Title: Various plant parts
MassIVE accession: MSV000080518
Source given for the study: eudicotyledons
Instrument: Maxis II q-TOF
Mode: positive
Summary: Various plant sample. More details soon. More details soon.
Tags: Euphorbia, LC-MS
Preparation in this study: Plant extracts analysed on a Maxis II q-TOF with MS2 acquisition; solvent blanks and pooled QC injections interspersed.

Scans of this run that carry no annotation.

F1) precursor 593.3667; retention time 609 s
163.0758|999, 313.1798|995, 355.1892|480, 295.1693|342, 314.1822|223, 107.0856|151, 135.0816|118, 356.1943|108, 203.1422|108, 133.0643|107, 163.1117|87, 296.1723|84, 164.0788|82, 255.1409|78, 149.0960|76, 267.1759|72, 313.1437|68, 225.1246|66, 285.1872|57, 161.0986|52, 337.1783|51, 107.0482|47

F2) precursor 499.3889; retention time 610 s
310.2009|999, 254.1389|703, 236.1280|492, 422.3241|297, 366.2623|219, 311.2038|207, 252.1255|118, 482.3430|101, 423.3299|98, 255.1389|69, 367.2638|61, 292.1931|55, 237.1304|53, 234.1172|32, 308.1872|27, 190.1202|27, 483.3447|26, 113.1317|20, 370.2229|18, 420.3074|18, 163.1182|17, 497.3564|16

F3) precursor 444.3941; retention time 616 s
173.1342|999, 163.1479|741, 228.1954|741, 175.1487|687, 181.1624|630, 407.3677|565, 203.1794|501, 209.1535|465, 244.1945|443, 245.1849|401, 95.0843|373, 215.1780|345, 189.1644|340, 229.1829|340, 211.1658|329, 245.1892|314, 193.1594|310, 191.1904|305, 227.1646|268, 81.0678|264, 226.1795|260, 245.2267|255

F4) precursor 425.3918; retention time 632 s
222.1121|999, 233.1911|526, 240.1205|396, 278.1738|388, 245.1883|278, 229.1935|273, 123.1147|269, 259.2050|241, 247.2036|233, 407.3666|183, 215.1788|173, 296.1845|158, 227.1784|150, 423.3199|133, 223.1159|130, 234.1980|127, 201.1622|111, 408.3118|108, 301.2525|91, 194.1175|91, 179.1801|86, 248.2071|84

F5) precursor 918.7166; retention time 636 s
409.3673|999, 720.6110|698, 882.6635|648, 738.6240|424, 883.6664|358, 900.6782|333, 410.3701|307, 721.6136|279, 702.5995|224, 739.6260|157, 901.6779|154, 703.6036|89, 259.2051|67, 756.6376|65, 884.6704|61, 846.6534|59, 864.6462|59, 722.6151|54, 684.5958|45, 902.6735|32, 276.2320|31, 426.3848|29

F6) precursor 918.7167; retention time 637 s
409.3687|999, 882.6643|720, 720.6130|641, 738.6257|435, 900.6746|302, 883.6710|293, 721.6169|291, 739.6324|218, 702.6047|197, 410.3706|191, 901.6783|129, 703.6043|88, 884.6730|86, 722.6211|67, 411.3736|65, 756.6427|64, 740.6276|64, 864.6472|60, 684.5917|58, 259.2061|57, 294.2425|44, 277.2185|41

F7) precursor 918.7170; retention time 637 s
409.3658|999, 720.6124|726, 882.6667|683, 738.6224|494, 900.6761|352, 883.6669|341, 721.6172|323, 702.5995|236, 410.3731|217, 739.6303|192, 901.6795|149, 703.6006|80, 884.6724|71, 756.6320|57, 740.6243|54, 259.2060|54, 864.6520|52, 426.3999|51, 722.6073|45, 902.6849|44, 294.2445|42, 276.2336|41

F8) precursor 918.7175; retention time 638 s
409.3676|999, 720.6125|887, 882.6632|701, 738.6245|499, 883.6711|383, 721.6192|350, 410.3708|311, 702.5985|265, 739.6294|243, 900.6796|234, 901.6834|152, 703.6036|105, 864.6535|74, 884.6649|66, 722.6219|61, 259.2097|60, 276.2364|45, 756.6330|43, 294.2428|38, 720.6937|38, 740.6378|37, 684.5925|37

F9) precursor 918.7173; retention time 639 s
409.3696|999, 720.6116|831, 882.6641|579, 738.6200|428, 900.6799|316, 410.3704|312, 721.6161|283, 883.6655|254, 739.6237|225, 702.6019|194, 901.6763|193, 703.6046|134, 884.6727|71, 722.6176|61, 409.4290|59, 277.2174|50, 740.6219|49, 756.6307|46, 684.5925|45, 720.6927|40, 864.6714|39, 411.3667|35

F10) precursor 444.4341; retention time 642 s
427.3935|999, 409.3817|626, 191.1799|462, 428.3967|396, 219.2107|362, 149.1341|259, 410.3848|227, 163.1476|225, 207.1742|180, 109.1010|164, 205.1948|161, 217.1960|155, 203.1805|128, 95.0840|126, 135.1162|111, 123.1171|105, 192.1850|94, 220.2124|91, 189.1658|90, 137.1355|75, 429.3985|74, 179.1433|67

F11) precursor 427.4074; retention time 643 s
191.1799|999, 409.3814|761, 149.1319|630, 219.2099|571, 163.1478|534, 205.1948|440, 207.1742|393, 109.1006|389, 217.1948|381, 135.1164|337, 179.1427|330, 203.1794|290, 95.0849|282, 123.1170|276, 189.1638|265, 410.3835|243, 192.1819|192, 121.1008|175, 137.1312|149, 177.1630|141, 247.2426|141, 107.0854|119

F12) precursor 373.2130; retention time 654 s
313.1798|999, 295.1701|555, 314.1851|170, 296.1778|139, 189.0902|104, 267.1775|97, 285.1825|94, 211.1130|91, 277.1559|90, 341.3067|85, 161.0948|70, 187.1129|54, 201.1270|51, 313.2210|51, 337.1827|50, 253.1262|49, 157.1031|44, 271.1329|43, 268.2675|42, 173.0991|41, 355.1949|37, 227.1453|35

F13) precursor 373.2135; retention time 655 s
313.1803|999, 295.1684|547, 314.1829|176, 189.0915|125, 296.1717|121, 161.0975|106, 267.1744|97, 277.1591|91, 337.1787|85, 159.0811|72, 253.1217|72, 199.1115|66, 187.1146|65, 355.1884|58, 285.1828|54, 227.1447|47, 211.1107|44, 173.0948|40, 121.0971|36, 135.0800|34, 239.1070|32, 315.1900|31

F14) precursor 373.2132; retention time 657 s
313.1798|999, 295.1704|505, 314.1829|211, 189.0928|153, 161.0959|142, 277.1591|123, 267.1742|110, 296.1741|99, 227.1426|84, 159.0821|81, 253.1230|75, 285.1848|65, 271.1317|53, 187.1131|44, 199.1125|42, 211.1132|42, 225.1266|40, 337.1800|39, 355.1872|39, 249.1628|38, 147.0802|38, 163.1139|35

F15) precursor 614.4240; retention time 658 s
295.1702|999, 313.1799|906, 373.2009|451, 207.1741|401, 296.1718|241, 314.1829|193, 355.1881|112, 277.1596|104, 374.2047|83, 337.1772|67, 267.1751|67, 189.0917|65, 208.1768|53, 253.1207|48, 183.1179|42, 278.1611|39, 211.1109|33, 268.1774|30, 159.0798|28, 285.1870|27, 161.0997|27, 315.1843|25

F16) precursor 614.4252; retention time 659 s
295.1703|999, 313.1805|841, 373.2007|346, 207.1752|320, 296.1724|224, 314.1831|167, 277.1600|118, 374.2055|99, 267.1749|84, 189.0915|70, 355.1898|68, 337.1799|65, 208.1794|55, 161.0962|49, 183.1176|46, 265.1599|37, 285.1857|33, 159.0795|31, 356.1958|31, 253.1250|30, 227.1419|28, 295.1312|27

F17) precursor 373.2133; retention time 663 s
313.1792|999, 295.1708|544, 314.1812|242, 296.1736|150, 189.0904|149, 271.1336|123, 267.1743|108, 285.1822|91, 161.0962|85, 199.1121|84, 277.1567|71, 355.1833|69, 225.1324|58, 147.0824|56, 211.1138|54, 171.0801|53, 337.1807|53, 229.1210|45, 227.1416|43, 209.1356|41, 163.1111|39, 243.1481|38

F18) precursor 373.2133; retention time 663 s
313.1808|999, 295.1687|519, 189.0906|211, 314.1836|178, 161.0959|124, 296.1735|119, 267.1762|100, 285.1830|97, 227.1407|88, 211.1170|85, 187.1125|80, 159.0820|76, 277.1641|72, 337.1775|72, 271.1366|71, 163.1127|66, 173.0988|65, 267.2717|63, 121.0648|58, 235.1138|48, 268.2653|47, 225.1285|46

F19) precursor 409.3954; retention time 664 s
219.2110|999, 137.1337|868, 95.0849|745, 109.1006|698, 205.1962|628, 163.1479|513, 149.1297|498, 191.1786|493, 123.1166|319, 231.2129|288, 135.1158|274, 220.2153|217, 259.2393|216, 217.2019|205, 203.1782|196, 81.0684|167, 257.2213|163, 206.1999|162, 285.2631|114, 229.1949|112, 161.1316|108, 193.1920|103

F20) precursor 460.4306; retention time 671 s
425.3760|999, 407.3665|597, 177.1634|513, 426.3820|423, 191.1807|344, 203.1803|297, 165.0903|275, 231.2095|267, 408.3689|257, 109.0995|251, 149.1344|234, 175.1492|231, 121.1006|224, 137.1308|195, 123.1138|192, 135.1167|188, 161.1343|186, 229.1950|165, 217.1959|165, 163.1468|151, 285.2583|142, 81.0703|128

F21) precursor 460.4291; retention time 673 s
425.3770|999, 407.3648|615, 177.1638|486, 109.1004|329, 426.3821|321, 203.1807|259, 135.1164|230, 149.1304|229, 163.1476|222, 161.1329|219, 231.2135|205, 175.1479|202, 189.1643|196, 81.0697|196, 123.1177|178, 121.1011|177, 191.1814|170, 217.1933|164, 137.1347|149, 147.1180|140, 229.1953|130, 205.1908|124

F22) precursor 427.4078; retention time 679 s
191.1799|999, 409.3806|728, 163.1474|559, 219.2115|551, 149.1318|514, 205.1948|447, 179.1424|412, 135.1163|373, 207.1752|367, 217.1961|320, 203.1802|306, 109.1007|301, 95.0848|276, 123.1155|256, 410.3866|242, 161.1333|207, 233.1905|180, 189.1641|175, 192.1820|171, 177.1650|162, 121.1012|148, 137.1321|135

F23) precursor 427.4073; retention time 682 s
191.1797|999, 409.3820|950, 219.2106|768, 149.1341|658, 205.1960|654, 179.1431|420, 163.1467|418, 410.3854|396, 109.1005|375, 203.1804|373, 189.1638|363, 95.0855|332, 217.1961|320, 135.1161|318, 207.1748|292, 123.1168|283, 233.1887|197, 177.1627|179, 220.2151|177, 137.1320|175, 121.1014|164, 245.1900|164

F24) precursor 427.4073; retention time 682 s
191.1795|999, 409.3811|700, 149.1317|520, 219.2090|518, 163.1468|461, 205.1957|383, 410.3852|365, 217.1951|241, 95.0842|238, 123.1165|227, 207.1747|213, 109.0999|212, 135.1156|207, 233.1901|206, 179.1408|195, 177.1630|187, 189.1637|185, 203.1787|154, 215.1821|134, 121.1011|123, 137.1322|117, 165.1300|105

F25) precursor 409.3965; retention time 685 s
137.1336|999, 219.2115|757, 191.1796|672, 95.0853|540, 109.1011|530, 149.1321|498, 205.1958|479, 123.1168|413, 163.1472|398, 217.1929|290, 177.1636|288, 220.2199|217, 121.1008|187, 271.2409|174, 231.2104|174, 179.1768|157, 192.1831|140, 135.1159|136, 203.1802|136, 193.1973|126, 107.0858|111, 110.1037|109

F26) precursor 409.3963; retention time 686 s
219.2112|999, 191.1786|566, 137.1321|508, 95.0846|438, 205.1962|340, 149.1322|322, 109.1001|321, 123.1162|280, 163.1494|233, 220.2137|149, 217.1993|145, 81.0694|139, 231.2105|138, 203.1808|128, 177.1663|118, 121.1001|117, 179.1789|115, 257.2298|112, 271.2467|102, 175.1469|86, 161.1321|84, 193.1961|82

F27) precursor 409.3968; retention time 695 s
219.2123|999, 137.1319|626, 109.0996|585, 191.1787|542, 203.1836|431, 95.0843|366, 205.1953|362, 149.1325|361, 163.1485|324, 259.2426|186, 257.2276|171, 217.1942|170, 121.1011|168, 177.1642|165, 189.1666|159, 123.1162|148, 231.2092|132, 220.2188|118, 147.1156|115, 271.2411|112, 138.1347|89, 179.1805|81

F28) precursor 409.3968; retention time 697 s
137.1317|999, 219.2113|941, 191.1801|841, 109.1000|728, 163.1510|599, 205.1975|597, 95.0866|528, 149.1320|492, 123.1154|464, 203.1783|413, 177.1641|374, 135.1191|333, 259.2428|294, 231.2107|263, 192.1830|193, 107.0851|171, 229.1995|163, 81.0701|161, 189.1624|153, 121.1013|150, 219.2397|149, 271.2448|134

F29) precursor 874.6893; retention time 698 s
381.3349|999, 694.5959|815, 676.5862|506, 856.6516|354, 695.5987|338, 712.6069|309, 382.3398|217, 677.5891|183, 857.6550|173, 713.6069|132, 696.6061|92, 658.5782|66, 838.6341|60, 580.4958|49, 820.6281|48, 383.3426|46, 678.5995|42, 821.6292|36, 839.6336|33, 261.2225|29, 714.6089|27, 659.5809|27

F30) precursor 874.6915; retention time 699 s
381.3364|999, 694.5945|833, 676.5854|532, 695.5988|429, 856.6473|344, 712.6057|343, 677.5909|250, 382.3399|229, 857.6572|136, 713.6103|120, 696.6021|70, 658.5806|62, 838.6299|56, 858.6579|52, 820.6253|50, 678.5925|42, 596.4883|35, 821.6294|34, 383.3430|33, 261.2197|29, 714.6208|28, 856.7363|27
